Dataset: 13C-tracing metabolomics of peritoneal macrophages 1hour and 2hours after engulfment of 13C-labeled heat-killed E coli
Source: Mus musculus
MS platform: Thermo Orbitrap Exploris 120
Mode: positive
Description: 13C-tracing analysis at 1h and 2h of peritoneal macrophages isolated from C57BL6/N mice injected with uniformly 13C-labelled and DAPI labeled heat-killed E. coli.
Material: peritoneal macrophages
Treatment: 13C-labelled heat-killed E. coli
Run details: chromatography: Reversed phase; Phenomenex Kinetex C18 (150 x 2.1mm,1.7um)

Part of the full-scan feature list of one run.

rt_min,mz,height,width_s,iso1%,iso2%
3.79,470.238,2.5e5,2,-,-
3.79,115.527,2.0e5,2,-,-
3.79,193.999,2.0e5,2,-,-
3.79,164.994,1.9e5,2,-,-
3.79,445.735,1.7e5,3,-,-
3.79,67.996,1.6e5,5,-,-
3.79,169.997,1.1e5,6,-,-
3.79,200.996,6.6e5,29,-,-
3.79,105.016,4.9e5,5,-,-
3.79,213.983,3.9e5,6,-,-
3.79,133.927,1.7e5,4,-,-
3.79,109.524,1.0e6,8,-,-
3.79,174.953,9.8e5,9,-,-
3.79,149.988,7.1e5,2,-,-
3.79,117.024,2.8e5,3,-,-
3.79,525.375,1.9e5,3,-,-
3.79,176.954,1.8e5,3,-,-
3.79,166.983,1.5e5,5,-,-
3.79,184.961,1.1e5,2,-,-
3.80,111.969,1.1e6,27,-,-
3.80,99.011,6.9e5,16,-,-
3.80,98.016,3.0e5,4,-,-
3.80,96.961,2.0e5,9,-,-
3.80,160.972,1.7e5,3,-,-
3.80,149.956,1.6e5,2,-,-
3.80,156.994,1.5e5,2,-,-
3.80,270.887,8.8e4,2,-,-
3.80,119.536,7.5e5,9,-,-
3.80,127.972,1.9e5,8,-,-
3.80,96.011,1.8e5,7,-,-
3.80,179.985,1.6e5,6,-,-
3.80,215.980,1.4e5,8,-,-
3.81,318.887,5.9e5,11,-,-
3.81,114.964,4.9e5,24,-,-
3.81,91.028,2.5e5,9,-,-
3.81,346.009,2.1e5,4,-,-
3.81,295.871,1.2e5,3,-,-
3.81,97.992,1.2e5,2,-,-
3.81,83.536,1.7e5,3,-,-
3.81,149.940,1.6e5,7,-,-
3.81,343.212,8.9e4,3,-,-
3.82,111.018,3.4e5,5,-,-
3.82,155.987,3.1e5,9,-,-
3.82,139.041,2.4e5,3,-,-
3.82,177.981,1.7e5,1,-,-
3.82,119.025,1.6e5,5,-,-
3.82,150.014,1.4e5,6,-,-
3.82,201.976,4.1e5,2,-,-
3.82,131.930,3.6e5,4,-,-
3.82,284.911,2.7e5,4,-,-
3.82,277.860,1.8e5,10,-,-
3.82,77.001,1.6e5,5,-,-
3.83,241.884,7.5e5,4,-,-
3.83,259.894,3.7e5,3,-,-
3.83,199.975,3.1e5,2,-,-
3.83,280.916,2.9e5,4,-,-
3.83,170.961,2.1e5,6,-,-
3.83,203.971,1.8e5,1,-,-
3.83,369.352,1.7e5,8,-,-
3.83,242.884,1.3e5,2,-,-
3.83,286.906,1.3e5,2,-,-
3.83,254.915,1.1e5,3,-,-
3.83,200.991,9.4e4,3,-,-
3.83,283.910,2.9e5,3,-,-
3.83,154.986,2.3e5,2,-,-
3.83,320.884,1.4e5,8,-,-
3.83,94.547,1.4e5,7,-,-
3.83,252.973,2.4e5,5,-,-
3.83,250.973,1.2e5,8,-,-
3.84,112.528,4.8e5,9,-,-
3.84,107.020,2.9e5,11,-,-
3.84,141.114,1.5e5,1,-,-
3.84,294.000,1.4e5,2,-,-
3.84,119.957,1.0e5,2,-,-
3.85,182.981,2.1e5,3,-,-
3.85,158.003,9.6e5,23,-,-
3.85,131.035,3.5e5,5,-,-
3.85,119.029,3.2e5,3,-,-
3.85,176.013,2.1e5,10,-,-
3.85,160.972,8.0e4,3,-,-
3.86,114.967,4.4e5,7,-,-
3.86,221.994,1.1e5,6,-,-
3.86,246.862,9.6e4,6,-,-
3.86,312.943,8.9e4,3,-,-
3.87,98.016,2.2e5,9,-,-
3.87,163.984,1.2e5,6,-,-
3.87,197.001,1.2e5,16,-,-
3.87,247.468,9.9e4,4,-,-
3.88,199.029,2.4e5,7,-,-
3.88,117.025,1.8e5,4,-,-
3.88,295.871,1.4e5,5,-,-
3.88,133.927,1.1e5,8,-,-
3.88,174.021,1.0e5,4,-,-
3.88,114.967,3.6e5,19,-,-
3.88,119.029,1.9e5,2,-,-
3.88,247.943,1.7e5,8,-,-
3.88,182.980,1.6e5,2,-,-
3.88,78.500,9.3e4,3,-,-
3.88,82.022,1.4e5,10,-,-
3.88,156.011,1.4e5,5,-,-
3.89,154.992,3.4e5,2,-,-
3.89,173.960,1.1e5,2,-,-
3.89,141.952,1.1e5,2,-,-
3.89,129.979,1.9e5,9,-,-
3.89,153.993,9.6e4,7,-,-
3.89,208.021,9.5e4,4,-,-
3.89,160.972,8.6e4,6,-,-
3.89,114.961,8.1e4,5,-,-
3.90,119.029,2.5e5,2,-,-
3.90,138.480,1.8e5,13,-,-
3.90,193.504,1.3e5,5,-,-
3.90,114.558,1.0e5,4,-,-
3.90,169.997,6.4e4,1,-,-
3.90,110.018,8.1e5,2,-,-
3.90,77.001,1.2e5,3,-,-
3.90,346.009,1.1e5,3,-,-
3.90,154.475,9.4e4,5,-,-
3.91,249.957,9.4e4,8,-,-
3.91,214.004,9.0e4,9,-,-
3.91,190.978,6.8e4,2,-,-
3.92,143.959,2.4e5,2,-,-
3.92,121.966,1.0e5,8,-,-
3.92,213.946,9.5e4,9,-,-
3.92,261.465,9.7e4,2,-,-
3.92,129.524,6.8e4,2,-,-
3.92,96.011,6.4e4,2,-,-
3.92,153.998,5.7e4,6,-,-
3.92,187.957,9.4e4,13,-,-
3.92,117.026,8.5e4,2,-,-
3.93,123.049,1.1e5,3,-,-
3.93,316.891,6.2e4,1,-,-
3.93,249.939,7.7e4,14,-,-
3.93,183.021,7.6e4,4,-,-
3.93,215.980,6.9e4,2,-,-
3.93,156.994,6.2e4,2,-,-
3.94,290.913,6.5e4,4,-,-
3.94,303.904,6.0e4,4,-,-
3.94,193.006,5.4e4,2,-,-
3.95,83.536,1.4e5,12,-,-
3.95,97.992,8.0e4,8,-,-
3.95,114.022,7.1e4,5,-,-
3.95,294.000,4.8e4,4,-,-
3.95,88.112,6.9e4,5,-,-
3.95,193.999,5.1e4,5,-,-
3.95,102.553,5.1e4,2,-,-
3.96,154.994,1.6e5,10,-,-
3.96,120.026,1.6e5,3,-,-
3.96,173.960,8.7e4,5,-,-
3.96,78.500,7.0e4,2,-,-
3.96,170.978,4.9e4,3,-,-
3.96,105.520,1.8e5,2,-,-
3.96,92.006,7.7e4,2,-,-
3.96,202.011,7.2e4,4,-,-
3.96,166.004,5.0e4,2,-,-
3.97,83.038,1.3e5,6,-,-
3.97,115.979,7.7e4,6,-,-
3.97,318.908,7.6e4,18,-,-
3.97,172.994,7.2e4,9,-,-
3.97,394.787,5.6e4,2,-,-
3.97,166.954,4.7e4,2,-,-
3.97,82.537,5.6e5,2,-,-
3.97,117.935,1.3e5,7,-,-
3.97,146.973,1.1e5,9,-,-
3.97,127.967,9.3e4,2,-,-
3.97,126.956,8.4e4,10,-,-
3.97,242.035,2.7e5,12,-,-
3.97,154.986,1.3e5,7,-,-
3.97,69.495,8.9e4,3,-,-
3.97,190.967,8.3e4,3,-,-
3.97,111.549,8.1e4,9,-,-
3.97,245.994,6.1e4,2,-,-
3.97,111.541,5.5e4,2,-,-
3.98,269.211,5.8e4,2,-,-
3.98,417.847,4.4e4,5,-,-
3.98,156.976,3.4e5,5,-,-
3.98,78.500,9.6e4,2,-,-
3.98,308.887,6.5e4,7,-,-
3.98,102.509,6.1e4,4,-,-
3.99,187.960,1.5e5,13,-,-
3.99,167.982,9.4e4,8,-,-
3.99,120.526,8.5e4,6,-,-
3.99,225.987,6.7e4,9,-,-
3.99,92.522,5.1e4,2,-,-
3.99,373.887,4.7e4,1,-,-
3.99,88.005,4.7e4,2,-,-
3.99,115.968,4.0e4,3,-,-
3.99,131.035,1.8e5,3,-,-
3.99,155.003,1.5e5,11,-,-
3.99,143.959,1.5e5,2,-,-
3.99,99.515,1.0e5,3,-,-
3.99,133.033,8.5e4,2,-,-
3.99,199.013,8.2e4,8,-,-
3.99,114.558,6.5e4,3,-,-
3.99,170.488,5.8e4,2,-,-
3.99,122.097,5.5e4,2,-,-
3.99,199.181,5.2e4,5,-,-
3.99,134.477,4.8e4,2,-,-
4.00,147.971,7.0e5,12,-,-
4.00,89.011,1.7e5,4,-,-
4.00,201.991,9.0e4,11,-,-
4.00,121.065,6.8e4,4,-,-
4.00,145.985,6.7e4,7,-,-
4.00,316.891,6.3e4,10,-,-
4.00,472.804,5.1e4,5,-,-
4.00,130.967,8.8e5,21,-,-
4.00,109.524,4.1e5,6,-,-
4.00,303.884,2.7e5,9,-,-
4.00,168.484,2.7e5,6,-,-
4.00,219.019,2.0e5,12,-,-
4.00,97.969,1.4e5,7,-,-
4.00,69.495,7.6e4,2,-,-
4.00,254.949,6.5e4,9,-,-
4.00,154.475,6.3e4,3,-,-
4.00,153.127,5.9e4,4,-,-
4.00,171.035,4.7e4,6,-,-
4.01,227.983,5.7e5,13,-,-
4.01,154.993,2.8e5,4,-,-
4.01,396.903,2.2e5,14,-,-
4.01,197.993,2.2e5,14,-,-
4.01,241.216,5.1e4,4,-,-
4.01,512.823,4.8e4,1,-,-
4.01,299.913,5.2e5,12,-,-
4.01,177.973,6.6e4,14,-,-
4.01,89.003,5.5e4,3,-,-
4.01,312.943,5.1e4,9,-,-
4.01,146.961,2.4e5,13,-,-
4.01,481.725,9.0e4,5,-,-
4.01,297.917,8.3e4,6,-,-
4.01,300.921,7.9e4,8,-,-
4.01,185.984,7.3e4,4,-,-
4.01,143.981,6.7e4,2,-,-
4.01,155.978,6.5e4,1,-,-
4.01,145.930,6.2e4,7,-,-
4.01,113.030,5.9e4,1,-,-
4.01,183.022,5.9e4,3,-,-
4.01,288.889,5.4e4,5,-,-
4.01,141.952,5.4e4,4,-,-
4.02,204.967,5.1e5,14,-,-
4.02,111.985,2.6e5,12,-,-
4.02,114.972,1.5e5,13,-,-
4.02,154.995,1.0e5,9,-,-
4.02,170.980,7.9e4,7,-,-
4.02,78.499,6.7e4,5,-,-
4.02,156.966,5.8e5,16,-,-
4.02,217.003,1.1e5,10,-,-
4.02,184.989,9.4e4,8,-,-
4.02,148.472,8.4e4,5,-,-
4.02,170.985,7.1e4,17,-,-
4.02,92.006,6.6e4,3,-,-
4.02,154.486,6.2e4,2,-,-
4.02,264.873,6.0e4,2,-,-
4.03,149.956,2.2e5,8,-,-
4.03,182.980,1.3e5,3,-,-
4.03,386.874,8.1e4,4,-,-
4.03,132.978,7.6e4,12,-,-
4.03,101.096,7.1e4,2,-,-
4.03,175.977,6.9e4,9,-,-
4.03,290.913,6.2e4,4,-,-
4.03,426.218,5.5e4,7,-,-
4.03,121.023,4.7e4,3,-,-
4.03,96.961,1.5e5,3,-,-
4.03,174.977,1.2e5,13,-,-
4.03,363.790,1.1e5,5,-,-
4.03,163.990,1.1e5,3,-,-
4.03,157.994,6.0e4,12,-,-
4.03,426.798,5.1e4,6,-,-
4.03,111.541,4.9e4,2,-,-
4.04,128.951,1.0e6,17,-,-
4.04,91.505,5.8e5,3,-,-
4.04,294.863,2.8e5,19,-,-
4.04,143.959,1.9e5,2,-,-
4.04,302.896,1.3e5,9,-,-
4.04,449.814,1.2e5,8,-,-
4.04,408.788,1.0e5,4,-,-
4.04,329.919,8.5e4,7,-,-
4.04,120.025,7.7e4,2,-,-
4.04,114.961,6.8e4,14,-,-
4.04,288.919,6.3e4,5,-,-
4.04,304.892,8.4e5,16,6,-
4.04,131.534,6.5e5,8,-,-
4.04,119.029,2.7e5,8,-,-
4.04,105.520,1.8e5,4,-,-
4.04,258.886,1.6e5,9,-,-
4.04,247.468,7.1e4,3,-,-
4.04,227.944,5.3e4,3,-,-
4.04,280.097,4.5e4,5,-,-
4.05,115.964,8.2e5,11,-,-
4.05,182.990,1.6e5,7,-,-
4.05,169.998,1.5e5,9,-,-
4.05,275.889,1.3e5,4,-,-
4.05,182.981,1.1e5,2,-,-
4.05,288.893,8.2e4,9,-,-
4.05,69.495,6.8e4,2,-,-
4.05,373.887,6.8e4,7,-,-
4.05,193.999,4.4e4,1,-,-
4.05,153.998,4.4e4,2,-,-
4.05,87.004,7.1e5,22,-,-
4.05,98.016,2.2e5,8,-,-
4.05,404.816,2.1e5,14,-,-
4.05,190.004,1.2e5,11,-,-
4.05,154.986,1.1e5,2,-,-
4.05,167.982,1.1e5,5,-,-
4.05,163.491,8.6e4,3,-,-
4.05,161.494,6.8e4,2,-,-
4.05,185.985,6.6e4,2,-,-
4.05,137.038,5.4e4,4,-,-
4.06,89.011,1.4e5,1,-,-
4.06,92.522,7.8e4,8,-,-
4.06,132.975,7.2e4,17,-,-
4.06,96.011,6.7e4,5,-,-
4.06,255.939,6.0e4,6,-,-
4.06,172.991,5.7e4,2,-,-
4.06,102.553,5.4e4,2,-,-
4.06,74.033,4.1e4,3,-,-
4.06,148.977,6.7e5,28,-,-
4.06,217.998,3.4e5,10,-,-
4.06,100.014,2.8e5,9,-,-
4.06,184.961,2.1e5,13,-,-
4.06,143.959,1.5e5,2,-,-
4.06,274.901,9.5e4,10,-,-
4.06,170.980,7.3e4,5,-,-
4.06,113.518,7.0e4,3,-,-
4.06,326.937,5.3e4,4,-,-
4.06,91.505,4.7e5,10,-,-
4.06,154.994,1.2e5,7,-,-
4.06,202.012,9.6e4,5,-,-
4.06,190.993,9.4e4,16,-,-
4.06,120.037,8.4e4,8,-,-
4.06,163.940,5.6e4,9,-,-
4.06,128.971,5.5e4,8,-,-
4.06,174.128,5.3e4,4,-,-
4.06,101.060,4.8e4,4,-,-
4.06,287.884,4.2e4,3,-,-
4.07,107.518,1.9e5,11,-,-
4.07,131.035,1.4e5,4,-,-
4.07,174.021,1.2e5,18,-,-
4.07,202.016,9.7e4,15,-,-
4.07,199.000,5.4e4,2,-,-
4.07,235.000,5.3e4,8,-,-
4.07,264.943,4.9e4,2,-,-
4.07,90.507,9.4e5,2,-,-
4.07,89.008,1.5e5,2,-,-
4.07,154.986,1.2e5,5,-,-
4.07,359.819,1.2e5,12,-,-
4.07,177.980,1.2e5,20,-,-
4.07,288.889,6.3e4,2,-,-
4.07,277.965,4.5e4,3,-,-
4.08,76.039,1.3e5,2,-,-
4.08,133.975,1.1e5,14,-,-
4.08,125.536,9.7e4,5,-,-
4.08,132.035,8.1e4,4,-,-
4.08,117.026,6.7e4,2,-,-
4.08,173.959,6.1e4,4,-,-
4.08,296.860,9.7e4,3,-,-
4.08,190.988,8.0e4,3,-,-
4.08,100.932,7.1e4,9,-,-
4.08,153.011,6.5e4,3,-,-
4.08,271.895,5.5e4,3,-,-
4.08,332.887,5.4e4,4,-,-
4.08,88.004,4.2e4,4,-,-
4.09,72.937,1.0e5,8,-,-
4.09,101.012,8.9e4,5,-,-
4.09,278.897,8.5e4,15,-,-
4.09,177.975,6.8e4,8,-,-
4.09,99.015,6.1e4,2,-,-
4.09,308.888,5.3e4,6,-,-
4.09,111.541,5.3e4,2,-,-
4.09,98.985,5.2e4,4,-,-
4.09,145.468,5.1e4,4,-,-
4.09,341.924,4.2e4,3,-,-
4.09,153.127,4.1e4,3,-,-
4.09,81.521,1.1e6,2,-,-
4.09,276.897,5.6e5,17,-,-
4.09,143.959,1.2e5,1,-,-
4.09,234.957,1.2e5,15,-,-
4.09,173.001,1.2e5,13,-,-
4.09,120.037,1.1e5,2,-,-
4.09,74.060,9.4e4,3,-,-
4.09,303.904,8.4e4,8,-,-
4.09,143.981,4.8e4,2,-,-
4.09,69.494,4.3e4,5,-,-
4.10,91.009,1.4e5,2,-,-
4.10,145.035,1.2e5,12,-,-
4.10,138.980,5.5e4,14,-,-
4.10,185.984,4.6e4,8,-,-
4.10,162.998,1.5e5,20,-,-
4.10,381.801,5.5e4,8,-,-
4.10,109.524,2.5e5,5,-,-
4.10,78.501,1.0e5,2,-,-
4.10,355.876,8.6e4,14,-,-
4.10,120.526,7.5e4,10,-,-
4.10,133.530,4.4e4,2,-,-
4.11,96.961,1.2e5,8,-,-
4.11,195.102,1.2e5,4,-,-
4.11,155.987,1.1e5,4,-,-
4.11,182.980,1.1e5,5,-,-
4.11,202.011,6.7e4,3,-,-
4.11,130.979,5.1e4,8,-,-
4.11,175.480,4.3e4,4,-,-
4.11,284.266,4.1e4,1,-,-
